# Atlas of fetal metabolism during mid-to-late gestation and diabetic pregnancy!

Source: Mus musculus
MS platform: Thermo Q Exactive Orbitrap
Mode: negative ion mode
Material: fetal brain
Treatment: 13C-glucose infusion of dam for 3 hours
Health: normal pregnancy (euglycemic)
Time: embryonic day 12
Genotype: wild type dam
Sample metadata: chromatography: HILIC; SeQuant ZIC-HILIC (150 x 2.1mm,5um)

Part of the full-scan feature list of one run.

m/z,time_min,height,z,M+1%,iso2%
96.983,23.77,1.5e4,-,-,-
358.878,23.77,1.3e4,-,-,-
224.929,23.83,2.2e4,-,-,-
186.932,23.88,2.9e4,-,-,-
167.052,23.88,2.0e4,-,-,-
184.986,23.88,1.9e4,-,-,-
398.019,23.88,1.9e4,-,-,-
141.936,23.88,1.5e4,-,-,-
258.920,23.95,6.8e4,-,-,-
136.947,23.95,3.3e4,-,-,-
200.910,23.95,1.8e4,-,-,-
94.976,23.95,1.1e4,-,-,-
99.006,23.95,9.1e3,-,-,-
257.923,24.07,2.0e4,-,-,-
297.916,24.07,1.8e4,-,-,-
109.940,24.07,1.7e4,-,-,-
374.042,24.13,1.9e4,-,-,-
277.930,24.13,1.1e4,-,-,-
166.064,24.19,1.9e4,-,-,-
124.006,24.19,1.8e4,-,-,-
137.026,24.19,1.0e4,-,-,-
72.007,24.19,9.3e3,-,-,-
184.966,24.25,5.5e4,-,-,-
294.177,24.25,1.2e4,-,-,-
243.086,24.25,1.1e4,-,-,-
182.954,24.31,7.5e4,-,-,-
223.027,24.31,1.1e4,-,-,-
166.045,24.37,1.8e4,-,-,-
302.926,24.37,1.4e4,-,-,-
192.068,24.37,1.0e4,-,-,-
144.966,24.37,9.9e3,-,-,-
183.029,24.43,4.5e4,-,-,-
167.052,24.43,1.7e4,-,-,-
288.120,24.43,1.2e4,-,-,-
186.516,24.43,1.0e4,-,-,-
171.120,24.43,9.3e3,-,-,-
182.990,24.49,6.1e4,-,-,-
182.898,24.49,5.3e4,-,-,-
184.988,24.49,2.2e4,-,-,-
166.060,24.49,2.0e4,-,-,-
264.942,24.49,1.0e4,-,-,-
182.937,24.55,5.3e4,-,-,-
79.955,24.55,3.2e4,-,-,-
241.963,24.55,1.1e4,-,-,-
178.053,24.55,9.1e3,-,-,-
380.903,24.61,1.5e4,-,-,-
267.107,24.67,1.1e4,-,-,-
259.919,24.73,1.4e4,-,-,-
106.942,24.73,9.1e3,-,-,-
184.929,24.79,1.1e4,-,-,-
221.080,24.79,9.9e3,-,-,-
379.907,24.79,9.5e3,-,-,-
167.052,24.85,2.0e4,-,-,-
182.976,24.85,1.8e4,-,-,-
248.580,24.85,1.2e4,-,-,-
186.075,24.85,9.3e3,-,-,-
182.997,24.91,3.1e4,-,-,-
166.039,24.91,1.1e4,-,-,-
94.969,24.91,9.7e3,-,-,-
260.917,24.91,9.5e3,-,-,-
182.934,24.97,6.2e4,-,-,-
184.985,24.97,1.5e4,-,-,-
99.018,24.97,1.0e4,-,-,-
242.960,25.03,1.9e4,-,-,-
200.949,25.03,1.0e4,-,-,-
168.029,25.03,9.6e3,-,-,-
167.106,25.09,9.9e3,-,-,-
236.909,25.14,1.2e4,-,-,-
182.981,25.21,2.3e4,-,-,-
88.047,25.21,1.2e4,-,-,-
279.231,25.21,9.9e3,-,-,-
420.167,25.21,9.5e3,-,-,-
182.897,25.26,6.5e4,-,-,-
167.052,25.26,2.4e4,-,-,-
408.167,25.26,9.4e3,-,-,-
94.954,25.26,9.0e3,-,-,-
182.937,25.32,6.1e4,-,-,-
182.895,25.32,3.4e4,-,-,-
194.904,25.38,1.5e4,-,-,-
183.002,25.38,1.2e4,-,-,-
79.955,25.56,3.2e4,-,-,-
183.027,25.62,6.4e4,-,-,-
106.942,25.62,2.9e4,-,-,-
95.003,25.62,9.8e3,-,-,-
94.991,25.68,2.9e4,-,-,-
182.979,25.68,2.4e4,-,-,-
248.972,25.68,1.1e4,-,-,-
448.209,25.68,9.7e3,-,-,-
120.065,25.68,9.0e3,-,-,-
167.052,25.74,2.3e4,-,-,-
182.955,25.80,7.6e4,-,-,-
201.111,25.80,1.1e4,-,-,-
99.018,25.85,9.2e3,-,-,-
182.937,25.91,4.5e4,-,-,-
194.080,25.91,1.0e4,-,-,-
182.930,25.97,4.0e4,-,-,-
194.904,25.97,1.1e4,-,-,-
83.023,26.03,1.7e4,-,-,-
166.060,26.09,2.0e4,-,-,-
182.998,26.21,1.8e4,-,-,-
167.052,26.26,2.4e4,-,-,-
182.996,26.26,2.1e4,-,-,-
166.038,26.26,1.2e4,-,-,-
166.077,26.32,1.8e4,-,-,-
182.955,26.38,7.4e4,-,-,-
182.937,26.56,5.5e4,-,-,-
213.148,26.61,9.7e3,-,-,-
166.076,26.67,2.1e4,-,-,-
299.097,26.67,9.0e3,-,-,-
241.143,26.85,9.0e3,-,-,-
182.979,26.96,2.9e4,-,-,-
182.943,26.96,2.7e4,-,-,-
167.052,27.02,2.4e4,-,-,-
146.986,27.02,9.1e3,-,-,-
166.060,27.13,2.0e4,-,-,-
182.898,27.54,5.2e4,-,-,-
167.052,27.54,2.3e4,-,-,-
184.931,27.54,2.0e4,-,-,-
106.039,27.59,3.6e4,-,-,-
